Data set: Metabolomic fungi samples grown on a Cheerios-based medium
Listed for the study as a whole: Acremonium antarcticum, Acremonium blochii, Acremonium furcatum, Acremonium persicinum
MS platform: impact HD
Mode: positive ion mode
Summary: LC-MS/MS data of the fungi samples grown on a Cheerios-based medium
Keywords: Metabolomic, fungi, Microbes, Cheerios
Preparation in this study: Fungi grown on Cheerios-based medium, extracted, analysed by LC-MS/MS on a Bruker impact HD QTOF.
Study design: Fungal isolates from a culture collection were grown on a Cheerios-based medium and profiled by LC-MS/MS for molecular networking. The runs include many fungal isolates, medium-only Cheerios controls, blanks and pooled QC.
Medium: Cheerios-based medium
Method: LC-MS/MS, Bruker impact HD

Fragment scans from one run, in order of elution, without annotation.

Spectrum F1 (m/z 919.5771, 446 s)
ProductMz, intensity
919.5764, 100
863.5142, 2
864.5222, 1
195.0986, 1
197.0777, 1

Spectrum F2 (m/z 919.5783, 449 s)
ProductMz, intensity
919.5786, 100
863.5136, 2
864.5172, 1
123.0405, 1

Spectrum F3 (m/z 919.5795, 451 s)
ProductMz, intensity
919.5789, 100
863.5196, 2
864.5288, 2
123.0402, 1
195.0988, 1
266.1523, 1
197.0806, 1
209.0796, 1
237.1094, 1
181.0821, 1
137.0560, 1
499.2588, 1
789.4419, 1
151.0711, 1
253.1410, 1
295.1510, 1

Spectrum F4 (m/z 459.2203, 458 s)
ProductMz, intensity
457.3512, 100
123.0409, 50
255.1190, 27
197.0784, 24
193.0829, 18
269.1346, 18
179.0674, 16
137.0566, 15
183.0628, 14
181.0804, 14
329.1585, 12
209.0781, 12
195.0974, 12
237.1112, 11
165.0501, 10
239.0875, 9
253.1020, 9
459.2211, 8
267.1201, 8
223.0948, 8
235.1304, 7
138.0655, 7

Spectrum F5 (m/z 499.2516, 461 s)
ProductMz, intensity
123.0400, 100
181.0824, 95
255.1196, 53
237.1085, 47
137.0556, 39
195.0957, 39
223.0937, 38
267.1214, 36
193.0822, 34
197.0769, 32
179.0646, 31
209.0770, 28
295.1501, 27
121.0617, 27
235.1292, 27
253.1051, 26
251.1236, 26
165.0494, 26
183.0614, 23
369.1871, 23
309.1608, 22
499.2497, 20

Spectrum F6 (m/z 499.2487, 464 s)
ProductMz, intensity
123.0396, 100
181.0820, 65
137.0555, 60
195.0965, 52
255.1197, 47
237.1068, 46
193.0813, 41
251.1224, 40
179.0641, 38
295.1498, 37
235.1288, 32
209.0759, 30
121.0575, 29
369.1853, 28
253.1044, 26
165.0494, 25
197.0754, 25
497.2665, 24
309.1651, 24
267.1182, 23
223.0942, 22
177.0880, 21

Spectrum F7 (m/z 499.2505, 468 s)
ProductMz, intensity
123.0399, 100
137.0560, 47
181.0817, 45
195.0980, 43
237.1100, 42
255.1185, 35
183.0624, 34
251.1251, 32
223.0918, 32
309.1658, 31
179.0664, 29
293.1344, 26
497.2410, 25
193.0831, 24
209.0756, 24
239.1232, 23
179.1052, 22
197.0770, 22
121.0630, 21
295.1524, 20
267.1178, 20
499.2461, 19

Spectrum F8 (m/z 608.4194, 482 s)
ProductMz, intensity
608.4175, 100
605.4188, 21
123.0403, 16
606.4255, 12
255.1208, 9
209.0780, 9
323.1446, 8
181.0806, 8
237.1082, 8
137.0564, 8
197.0802, 8
337.1602, 7
193.0806, 6
235.1310, 6
325.1617, 6
313.1597, 6
195.0976, 5
251.1238, 5
267.1175, 5
349.1942, 5
223.0926, 5
253.1024, 5

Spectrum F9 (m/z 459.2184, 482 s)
ProductMz, intensity
457.3484, 100
255.1190, 42
123.0399, 30
181.0824, 26
137.0564, 23
197.0772, 17
183.0611, 15
179.0647, 12
193.0814, 12
121.0623, 12
459.2185, 11
269.1343, 10
165.0494, 10
179.1002, 10
237.1430, 8
329.1603, 8
403.3229, 8
164.0780, 7
265.1051, 7
457.2462, 7
251.1248, 7
177.0842, 7

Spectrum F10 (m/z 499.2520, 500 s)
ProductMz, intensity
123.0401, 100
181.0822, 87
237.1085, 79
255.1183, 62
179.0669, 60
253.1045, 58
197.0780, 52
195.0963, 52
235.1296, 45
193.0861, 44
209.0765, 43
121.0603, 39
251.1239, 37
309.1654, 34
179.1042, 34
267.1223, 32
238.1116, 30
325.1615, 29
223.0923, 28
165.0872, 27
369.1899, 26
137.0573, 25

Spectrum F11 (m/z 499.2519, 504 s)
ProductMz, intensity
123.0406, 100
195.0977, 53
237.1079, 50
209.0778, 47
181.0825, 46
255.1209, 42
197.0761, 36
295.1519, 35
137.0570, 28
369.1889, 28
499.2498, 28
223.0915, 27
235.1332, 26
183.0612, 26
267.1200, 26
253.1032, 25
179.0655, 24
163.0717, 23
251.1245, 21
293.1367, 20
211.0936, 20
121.0615, 18

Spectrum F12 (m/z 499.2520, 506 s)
ProductMz, intensity
123.0401, 100
255.1198, 66
137.0556, 62
295.1504, 59
181.0830, 57
209.0771, 48
179.0670, 47
237.1077, 46
179.1036, 43
195.0986, 41
121.0605, 39
193.0852, 38
253.1055, 38
183.0614, 36
223.0956, 35
497.2741, 34
163.0730, 30
197.0758, 28
239.1252, 27
267.1179, 26
197.1123, 25
177.0854, 24

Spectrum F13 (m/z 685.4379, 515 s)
ProductMz, intensity
685.4376, 100
137.0558, 1

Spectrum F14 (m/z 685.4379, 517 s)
ProductMz, intensity
685.4373, 100

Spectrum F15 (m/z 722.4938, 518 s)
ProductMz, intensity
685.4371, 100
686.4406, 21
551.3295, 13
495.2662, 11
607.3923, 11
663.4561, 7
552.3318, 5
608.3929, 4
496.2690, 3
664.4575, 3
439.2028, 2

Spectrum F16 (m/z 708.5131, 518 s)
ProductMz, intensity
551.3294, 100
495.2656, 99
607.3925, 86
663.4547, 82
664.4587, 43
608.3946, 37
496.2717, 36
552.3335, 33
439.2047, 26
687.4750, 23
123.0399, 14
665.4586, 12
255.1189, 12
209.0785, 11
609.4027, 10
237.1093, 9
553.3378, 9
177.0875, 7
197.0750, 7
497.2705, 7
221.1146, 7
688.4787, 7

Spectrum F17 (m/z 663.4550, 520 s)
ProductMz, intensity
495.2672, 100
551.3275, 62
663.4644, 56
123.0396, 42
496.2724, 41
329.1564, 33
439.2068, 28
137.0556, 27
255.1188, 23
211.0928, 22
193.0826, 22
209.0784, 21
181.0809, 20
165.0519, 20
295.1519, 20
552.3385, 19
195.0974, 18
607.3944, 17
197.0811, 17
367.1676, 16
191.0646, 16
183.0609, 14

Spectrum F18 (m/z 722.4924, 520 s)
ProductMz, intensity
685.4365, 100
686.4389, 22
137.0575, 13
181.0824, 13
495.2672, 12
551.3308, 11
209.0760, 10
223.0950, 9
195.0971, 7
329.1615, 6
237.1081, 6
255.1235, 6
323.1460, 6
365.1948, 5
341.1589, 5
293.1398, 5
313.1624, 5
123.0416, 5
439.2255, 5
403.1953, 5
387.1943, 5
251.1249, 4

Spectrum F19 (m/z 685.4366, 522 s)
ProductMz, intensity
685.4371, 100
329.1554, 18
137.0550, 13
123.0412, 11
255.1197, 11
197.0770, 10
237.1074, 10
311.1444, 10
181.0830, 10
341.1539, 9
267.1195, 9
325.1675, 9
193.0827, 9
209.0779, 8
385.1821, 8
251.1285, 7
313.1628, 7
367.1715, 7
195.0972, 7
369.1875, 6
383.2052, 6
179.0670, 6

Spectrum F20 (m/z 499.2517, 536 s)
ProductMz, intensity
123.0403, 100
181.0832, 86
195.0988, 66
237.1088, 64
209.0787, 52
253.1047, 52
197.0768, 49
137.0552, 44
309.1663, 42
255.1187, 38
499.2573, 37
235.1317, 36
179.1024, 34
183.0623, 34
163.0730, 32
138.0625, 31
295.1508, 30
369.1898, 30
267.1176, 28
251.1259, 26
193.0807, 25
239.1269, 24

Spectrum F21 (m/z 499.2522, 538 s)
ProductMz, intensity
181.0829, 100
123.0397, 88
209.0759, 49
295.1505, 44
195.0991, 42
237.1099, 41
137.0562, 36
179.0670, 35
369.1915, 34
255.1208, 31
251.1229, 29
223.0930, 29
221.1147, 28
183.0639, 26
193.0813, 26
197.0788, 25
253.1035, 25
309.1672, 24
179.1022, 24
121.0599, 23
253.1410, 21
267.1219, 21

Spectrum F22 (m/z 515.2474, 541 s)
ProductMz, intensity
123.0399, 100
197.0794, 78
255.1203, 66
181.0832, 63
137.0555, 62
237.1106, 54
195.1000, 50
267.1186, 48
209.0771, 48
193.0838, 45
295.1512, 42
121.0608, 41
251.1254, 40
179.0649, 39
177.0899, 37
385.1788, 33
183.0611, 31
221.1148, 28
269.1366, 27
223.0919, 27
325.1621, 27
513.2336, 27

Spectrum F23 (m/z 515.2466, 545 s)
ProductMz, intensity
123.0407, 100
255.1196, 78
209.0784, 76
181.0837, 74
251.1265, 71
237.1085, 56
197.0777, 45
137.0551, 44
195.0967, 37
223.0930, 36
267.1213, 35
253.1020, 35
183.0631, 33
193.0836, 31
221.1156, 28
179.0675, 28
325.1612, 26
513.2615, 24
165.0531, 24
121.0614, 21
269.1350, 21
313.1627, 21

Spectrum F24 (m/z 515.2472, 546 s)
ProductMz, intensity
123.0392, 100
237.1091, 77
181.0826, 73
209.0778, 63
255.1189, 60
197.0777, 57
137.0558, 54
195.0975, 48
267.1229, 36
223.0951, 35
193.0816, 34
183.0618, 34
251.1265, 30
253.1035, 29
293.1365, 26
253.1363, 25
179.0665, 25
513.2650, 25
179.1023, 24
513.2365, 22
283.1185, 21
269.1345, 21

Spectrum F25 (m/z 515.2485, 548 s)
ProductMz, intensity
123.0407, 100
137.0558, 55
181.0834, 55
237.1111, 51
209.0783, 38
195.0989, 37
193.0865, 36
179.0682, 35
197.0788, 32
513.2720, 30
235.1263, 28
325.1622, 28
165.0524, 27
253.1054, 26
183.0614, 24
267.1208, 24
295.1529, 23
323.1830, 22
255.1210, 19
253.1384, 19
251.1293, 19
211.0946, 19

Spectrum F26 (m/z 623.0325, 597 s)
ProductMz, intensity
623.0335, 100
540.0048, 66
477.9912, 26
558.0159, 26
393.9722, 25
475.9950, 18
415.9724, 12
455.9844, 11
413.9745, 11
541.0144, 8
331.9563, 7
353.9552, 7
349.9632, 7
457.9817, 5
309.9476, 5
351.9608, 5
559.0172, 5
332.9319, 4
287.9460, 4
291.9433, 4
295.1485, 4
357.9680, 4

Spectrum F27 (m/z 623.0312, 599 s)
ProductMz, intensity
623.0331, 100
540.0034, 94
558.0171, 31
477.9923, 29
393.9713, 21
475.9888, 20
413.9704, 12
455.9880, 11
289.9405, 10
331.9541, 10
541.0125, 9
290.9276, 8
351.9609, 8
395.9644, 7
373.9601, 7
415.9686, 7
559.0298, 7
333.9506, 6
291.9308, 6
204.9746, 6
248.9774, 5
269.9383, 5
